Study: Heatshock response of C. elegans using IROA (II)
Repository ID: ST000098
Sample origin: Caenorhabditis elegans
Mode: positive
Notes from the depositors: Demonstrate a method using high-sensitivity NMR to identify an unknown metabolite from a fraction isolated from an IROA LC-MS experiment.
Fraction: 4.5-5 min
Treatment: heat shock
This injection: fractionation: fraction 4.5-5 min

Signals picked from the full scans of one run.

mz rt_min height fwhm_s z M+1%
137.079 4.26 2.1e6 3 - -
355.082 4.26 1.8e6 3 - -
144.083 4.26 1.7e6 3 - -
202.117 4.26 1.6e6 3 - -
354.079 4.26 1.3e6 3 - -
364.112 4.26 1.2e6 3 - -
363.109 4.26 1.1e6 3 - -
466.160 4.26 1.1e6 3 - -
143.080 4.26 7.7e5 3 - -
356.085 4.26 7.6e5 3 1 22
462.134 4.26 6.8e5 3 1 38
293.152 4.26 6.8e5 3 - -
244.147 4.26 6.5e5 2 - -
138.063 4.26 6.4e5 3 - -
268.135 4.26 6.3e5 3 - -
362.106 4.26 6.1e5 3 - -
186.094 4.26 6.1e5 2 - -
365.116 4.26 5.8e5 2 - -
227.109 4.26 5.7e5 3 - -
165.113 4.26 5.7e5 5 - -
119.049 4.26 5.0e5 3 - -
142.096 4.26 4.4e5 3 - -
138.082 4.26 4.2e5 3 - -
382.162 4.26 4.2e5 3 - -
154.134 4.27 5.7e6 4 - -
237.123 4.27 5.5e6 3 - -
144.103 4.27 4.8e6 3 - -
161.157 4.27 4.4e6 4 1 4
238.127 4.27 3.4e6 3 - -
240.133 4.27 2.4e6 3 - -
155.137 4.27 2.2e6 3 1 19
180.074 4.27 2.2e6 3 1 21
160.154 4.27 2.1e6 3 - -
137.060 4.27 1.8e6 3 - -
239.130 4.27 1.7e6 3 - -
249.164 4.27 1.7e6 3 - -
248.160 4.27 1.6e6 3 - -
208.039 4.27 1.6e6 24 - -
241.137 4.27 1.0e6 3 1 24
159.151 4.27 8.5e5 3 - -
461.131 4.27 8.4e5 3 - -
200.111 4.27 7.3e5 3 - -
201.114 4.27 7.2e5 3 - -
123.049 4.27 6.1e5 3 - -
259.105 4.27 6.0e5 3 - -
218.079 4.27 5.8e5 3 - -
397.223 4.27 4.6e5 2 - -
163.107 4.27 1.9e6 4 - -
232.138 4.28 1.4e6 3 - -
384.178 4.28 9.5e5 3 - -
224.111 4.28 8.5e5 3 - -
385.182 4.28 8.0e5 3 1 33
233.141 4.28 7.2e5 2 - -
164.110 4.28 6.6e5 4 - -
231.135 4.28 5.7e5 3 - -
312.126 4.28 5.7e5 3 - -
398.226 4.28 5.0e5 2 - -
226.118 4.28 4.6e5 3 - -
115.087 4.28 2.5e6 3 - -
119.100 4.28 2.4e6 3 - -
223.108 4.28 1.2e6 3 - -
225.115 4.28 1.1e6 3 - -
116.090 4.28 1.1e6 4 - -
234.145 4.28 8.4e5 3 - -
118.096 4.28 6.8e5 3 - -
123.049 4.28 6.4e5 1 - -
128.143 4.28 4.8e5 4 - -
120.103 4.28 4.4e5 2 - -
180.063 4.29 3.9e6 6 - -
164.101 4.29 3.5e6 6 - -
161.100 4.29 3.3e6 6 - -
81.521 4.29 2.5e6 8 - -
185.080 4.29 1.9e6 6 - -
181.067 4.29 1.9e6 6 - -
162.103 4.29 1.6e6 5 - -
183.082 4.29 8.3e5 5 - -
186.083 4.29 8.0e5 5 - -
168.124 4.29 7.8e5 6 - -
165.114 4.29 7.1e5 3 - -
167.120 4.29 6.7e5 5 - -
185.089 4.29 5.8e5 5 - -
70.065 4.29 5.2e5 5 - -
301.180 4.29 4.8e5 3 - -
115.095 4.29 4.1e5 8 - -
165.105 4.29 4.3e6 6 - -
161.091 4.29 3.9e6 6 - -
162.095 4.29 3.6e6 6 - -
166.117 4.29 1.6e6 7 - -
187.087 4.29 1.0e6 6 - -
116.071 4.29 9.5e5 10 - -
205.146 4.29 8.4e5 4 - -
183.073 4.29 8.3e5 6 - -
184.077 4.29 7.8e5 6 - -
182.070 4.30 2.8e6 6 - -
114.083 4.30 1.1e6 5 - -
140.071 4.30 6.9e5 5 - -
296.074 4.30 6.8e5 2 - -
113.079 4.30 6.6e5 5 - -
101.060 4.30 4.9e5 4 - -
149.023 4.30 4.5e5 30 - -
112.039 4.30 4.3e5 3 - -
142.077 4.30 4.2e5 5 - -
178.136 4.30 3.5e6 3 - -
203.139 4.30 2.6e6 3 - -
172.116 4.30 2.5e6 3 - -
177.133 4.30 1.5e6 3 - -
112.076 4.30 1.4e6 6 - -
193.095 4.30 1.4e6 2 - -
204.142 4.30 1.3e6 3 - -
201.122 4.30 1.3e6 6 - -
129.102 4.30 1.2e6 2 - -
135.122 4.30 9.3e5 3 - -
208.156 4.30 8.9e5 3 - -
173.120 4.30 7.5e5 2 - -
206.149 4.30 7.2e5 3 - -
212.169 4.30 5.9e5 3 - -
224.198 4.30 5.6e5 2 - -
194.098 4.30 5.5e5 3 - -
216.171 4.30 4.8e5 2 - -
207.153 4.30 4.5e5 3 - -
209.159 4.31 1.5e6 3 - -
210.163 4.31 7.3e5 3 - -
123.049 4.31 5.9e5 1 - -
189.123 4.31 5.8e5 3 - -
313.175 4.31 9.5e5 3 - -
173.092 4.31 6.1e5 3 - -
233.149 4.31 4.1e5 3 - -
211.166 4.32 7.5e5 3 - -
138.055 4.32 2.4e6 3 - -
145.079 4.32 2.1e6 3 - -
393.118 4.32 1.9e6 3 - -
392.114 4.32 1.9e6 3 - -
257.100 4.32 1.5e6 3 - -
120.044 4.32 1.5e6 3 - -
127.068 4.32 1.3e6 4 - -
391.111 4.32 1.1e6 3 - -
243.027 4.32 8.7e5 3 - -
144.075 4.32 8.3e5 3 - -
258.103 4.32 7.5e5 3 - -
146.118 4.32 6.8e5 5 - -
402.056 4.32 6.7e5 3 - -
266.130 4.32 6.7e5 3 - -
267.133 4.32 6.6e5 3 - -
121.048 4.32 6.0e5 3 - -
126.065 4.32 5.9e5 3 - -
210.124 4.32 5.7e5 2 - -
265.126 4.32 5.3e5 3 - -
217.147 4.32 5.0e5 2 - -
414.096 4.32 4.2e5 3 - -
380.074 4.33 3.1e6 3 - -
381.077 4.33 1.9e6 3 1 34
141.091 4.33 1.3e6 5 - -
185.129 4.33 9.3e5 3 1 15
139.058 4.33 7.8e5 3 - -
249.047 4.33 6.4e5 3 - -
210.076 4.33 6.2e5 3 - -
409.309 4.33 6.2e5 4 - -
405.296 4.33 6.1e5 3 - -
406.299 4.33 6.0e5 4 - -
390.108 4.33 6.0e5 3 - -
419.343 4.33 5.5e5 4 - -
159.102 4.33 5.3e5 3 - -
403.059 4.33 4.9e5 3 1 27
420.346 4.33 4.8e5 4 - -
418.340 4.33 4.8e5 4 - -
232.058 4.33 4.6e5 3 - -
415.100 4.33 4.3e5 3 - -
177.112 4.33 4.3e5 4 - -
421.349 4.33 4.2e5 3 - -
330.139 4.34 1.0e6 3 1 24
339.170 4.34 8.4e5 3 - -
341.176 4.34 7.8e5 3 - -
216.053 4.34 7.7e5 3 - -
215.050 4.34 4.1e5 2 - -
157.084 4.35 4.5e6 3 - -
329.136 4.35 1.8e6 3 - -
211.037 4.35 1.8e6 3 - -
117.091 4.35 1.2e6 4 - -
340.173 4.35 1.1e6 3 - -
217.057 4.35 1.0e6 3 - -
227.089 4.35 6.9e5 4 - -
212.040 4.35 5.7e5 2 1 25
338.166 4.35 5.5e5 3 - -
351.118 4.35 5.5e5 3 - -
187.144 4.35 5.3e6 3 1 13
135.102 4.35 2.4e6 3 - -
148.044 4.35 1.9e6 3 - -
152.128 4.35 1.6e6 3 1 9
147.041 4.35 9.0e5 2 - -
144.031 4.36 1.0e6 3 - -
146.063 4.36 5.7e5 2 - -
335.114 4.36 4.5e5 2 - -
143.027 4.36 3.4e6 3 - -
239.178 4.36 3.0e6 3 - -
240.181 4.36 2.6e6 3 - -
238.175 4.36 1.7e6 3 - -
323.074 4.36 1.1e6 3 - -
139.039 4.36 8.0e5 3 - -
324.077 4.36 6.7e5 2 - -
236.168 4.36 6.2e5 3 - -
237.171 4.36 5.3e5 3 - -
336.117 4.36 4.7e5 2 - -
396.210 4.37 1.2e6 2 - -
395.206 4.37 1.1e6 2 - -
231.171 4.37 5.2e5 3 - -
304.177 4.37 4.6e5 3 - -
237.123 4.37 4.5e5 3 - -
240.134 4.37 4.2e5 3 - -
382.163 4.38 2.8e6 3 - -
383.166 4.38 1.9e6 3 1 37
394.203 4.38 9.5e5 3 - -
143.082 4.38 8.2e5 3 - -
397.213 4.38 7.4e5 2 - -
261.145 4.38 5.5e5 3 - -
160.133 4.38 4.9e5 3 - -
404.145 4.38 4.8e5 2 - -
393.199 4.38 4.8e5 3 - -
246.154 4.38 4.4e5 3 - -
405.148 4.38 4.1e5 2 1 42
333.250 4.38 4.5e5 3 - -
320.207 4.39 1.1e6 3 - -
199.094 4.39 5.8e5 2 - -
334.254 4.39 4.3e5 3 - -
321.210 4.39 7.8e5 3 - -
109.101 4.40 8.0e5 3 - -
243.027 4.40 5.3e6 3 - -
98.984 4.40 2.8e6 3 - -
162.117 4.40 2.5e6 1 1 10
161.111 4.40 1.9e6 1 - -
244.030 4.40 1.7e6 3 1 27
160.105 4.40 1.3e6 1 - -
296.135 4.40 1.2e6 2 - -
308.176 4.40 1.2e6 2 - -
159.098 4.40 1.2e6 1 - -
187.094 4.40 1.1e6 3 - -
248.118 4.40 1.1e6 3 - -
222.062 4.40 9.5e5 2 - -
307.172 4.40 9.4e5 3 - -
297.139 4.40 7.5e5 2 1 31
528.146 4.40 6.5e5 3 - -
229.086 4.40 6.0e5 3 - -
376.098 4.40 5.5e5 3 - -
249.047 4.41 4.9e6 3 - -
182.139 4.41 3.2e6 3 1 7
210.170 4.41 3.1e6 3 1 9
248.043 4.41 3.1e6 3 - -
226.137 4.41 1.6e6 2 1 24
202.110 4.41 1.4e6 3 - -
247.040 4.41 1.2e6 3 - -
201.104 4.41 1.1e6 3 - -
143.101 4.41 9.7e5 3 - -
246.037 4.41 7.7e5 3 - -
141.088 4.41 6.9e5 2 - -
103.075 4.41 6.8e5 3 - -
140.011 4.41 6.7e5 3 - -
527.143 4.41 6.6e5 3 - -
375.094 4.41 5.6e5 3 - -
360.106 4.41 4.3e5 3 - -
264.577 4.41 4.1e5 3 2 49
210.099 4.41 4.9e6 2 - -
218.126 4.41 4.5e6 2 - -
162.117 4.41 3.2e6 2 1 8
217.122 4.41 3.0e6 2 - -
211.102 4.41 2.1e6 2 1 17
159.099 4.41 1.9e6 2 - -
133.086 4.41 1.4e6 3 - -
144.107 4.41 1.1e6 3 - -
200.097 4.41 1.1e6 3 - -
216.119 4.41 8.8e5 3 - -
142.094 4.41 8.6e5 3 - -
140.079 4.41 7.5e5 3 - -
365.061 4.41 7.2e5 3 - -
247.129 4.41 5.0e5 3 - -
89.060 4.41 4.8e5 3 - -
366.064 4.41 4.5e5 3 - -
245.100 4.42 2.0e6 3 1 10
485.359 4.42 1.9e6 4 1 31
160.105 4.42 1.8e6 2 - -
111.081 4.42 1.6e6 3 1 8
288.192 4.42 1.5e6 3 - -
158.089 4.42 1.5e6 3 - -
300.232 4.42 1.4e6 3 - -
301.235 4.42 1.3e6 3 1 14
289.195 4.42 1.1e6 3 - -
198.085 4.42 1.0e6 3 - -
268.175 4.42 8.7e5 2 - -
93.070 4.42 8.3e5 3 - -
97.065 4.42 7.7e5 3 - -
299.228 4.42 7.5e5 3 - -
168.102 4.42 7.3e5 3 - -
298.176 4.42 7.1e5 5 - -
177.112 4.42 6.1e5 3 - -
311.220 4.42 5.1e5 4 - -
299.180 4.42 4.9e5 6 - -
223.118 4.42 3.4e6 3 1 8
220.154 4.42 6.6e5 3 - -
277.105 4.42 5.8e5 3 - -
310.216 4.42 5.2e5 4 - -
81.521 4.43 2.3e6 25 - -
267.132 4.43 7.9e5 3 - -
272.185 4.43 5.0e5 2 - -
103.104 4.43 4.7e5 2 - -
258.170 4.44 5.0e6 3 1 13
199.092 4.44 1.9e6 3 - -
195.036 4.44 1.2e6 3 - -
334.227 4.44 9.0e5 5 - -
356.209 4.44 7.3e5 5 - -
142.086 4.44 6.7e5 4 - -
237.171 4.44 5.7e5 3 - -
172.133 4.44 5.6e5 3 - -
341.159 4.44 5.0e5 6 - -
355.205 4.44 4.7e5 5 - -
209.058 4.44 4.6e5 2 - -
181.082 4.44 4.6e5 2 - -
386.194 4.44 4.5e5 3 - -
183.102 4.44 4.8e6 3 1 9
241.185 4.44 3.6e6 3 - -
110.132 4.44 2.2e6 3 - -
219.113 4.44 2.1e6 3 - -
238.175 4.44 1.9e6 3 - -
240.181 4.44 1.6e6 3 - -
192.069 4.44 1.6e6 3 - -
109.126 4.44 1.6e6 2 - -
220.116 4.44 1.4e6 3 - -
109.128 4.44 1.3e6 3 - -
198.089 4.44 1.2e6 3 - -
104.112 4.44 1.2e6 2 - -
108.119 4.44 1.0e6 3 - -
108.122 4.44 9.3e5 3 - -
404.151 4.44 9.1e5 3 - -
221.074 4.44 8.1e5 3 - -
357.213 4.44 7.9e5 5 - -
335.230 4.44 7.8e5 5 - -
103.106 4.44 7.5e5 2 - -
214.051 4.44 7.0e5 3 - -
108.125 4.44 6.8e5 2 - -
201.112 4.44 6.6e5 3 - -
333.224 4.44 6.2e5 5 - -
319.176 4.44 6.1e5 5 - -
220.071 4.44 6.1e5 3 - -
193.072 4.44 6.0e5 3 - -
288.212 4.44 5.5e5 3 - -
405.154 4.44 4.8e5 3 - -
102.099 4.44 4.7e5 2 - -
403.147 4.45 1.1e6 3 - -
169.097 4.45 9.7e5 3 - -
246.136 4.45 7.5e5 3 - -
188.133 4.45 6.6e5 3 - -
286.206 4.45 5.5e5 3 - -
231.153 4.45 5.4e5 3 - -
264.181 4.45 4.4e5 3 - -
186.121 4.45 4.4e5 3 - -
221.120 4.45 4.2e5 3 - -
241.105 4.45 4.2e6 3 1 11
287.209 4.45 9.6e5 3 - -
187.127 4.45 8.1e5 4 - -
277.176 4.45 8.1e5 3 - -
106.110 4.45 5.9e5 3 - -
245.130 4.45 5.7e5 3 - -
320.180 4.45 4.8e5 5 - -
278.179 4.45 4.3e5 3 - -
339.160 4.45 4.3e5 3 - -
99.081 4.46 4.9e6 3 1 13
103.094 4.46 2.8e6 3 1 12
360.139 4.46 1.8e6 3 - -
100.084 4.46 1.5e6 3 - -
359.136 4.46 1.4e6 3 - -
349.102 4.46 1.4e6 3 - -
361.142 4.46 1.1e6 3 - -
254.236 4.46 9.2e5 3 - -
350.106 4.46 8.4e5 3 1 26
338.157 4.46 8.3e5 3 - -
548.302 4.46 8.0e5 3 1 54
327.120 4.46 7.9e5 3 - -
337.153 4.46 7.0e5 3 - -
212.023 4.46 6.7e5 3 - -
177.014 4.46 6.4e5 3 - -
547.299 4.46 6.0e5 3 - -
321.151 4.46 5.9e5 4 - -
357.129 4.46 5.6e5 3 - -
336.150 4.46 4.5e5 3 - -
274.153 4.46 4.5e5 3 - -
115.039 4.46 2.4e6 3 - -
256.242 4.46 1.6e6 3 - -
100.112 4.46 1.6e6 2 - -
255.239 4.46 1.6e6 3 - -
137.065 4.46 1.6e6 3 1 15
239.089 4.46 9.7e5 3 - -
358.132 4.46 9.3e5 3 - -
119.052 4.46 9.0e5 3 - -
169.134 4.46 8.6e5 3 - -
116.042 4.46 6.5e5 3 - -
118.049 4.46 5.6e5 3 - -
310.132 4.46 5.2e5 3 - -
136.062 4.47 5.4e6 3 1 18
141.078 4.47 4.6e6 3 - -
304.117 4.47 4.3e6 3 - -
244.202 4.47 3.3e6 3 - -
301.097 4.47 2.2e6 3 - -
303.113 4.47 2.1e6 3 - -
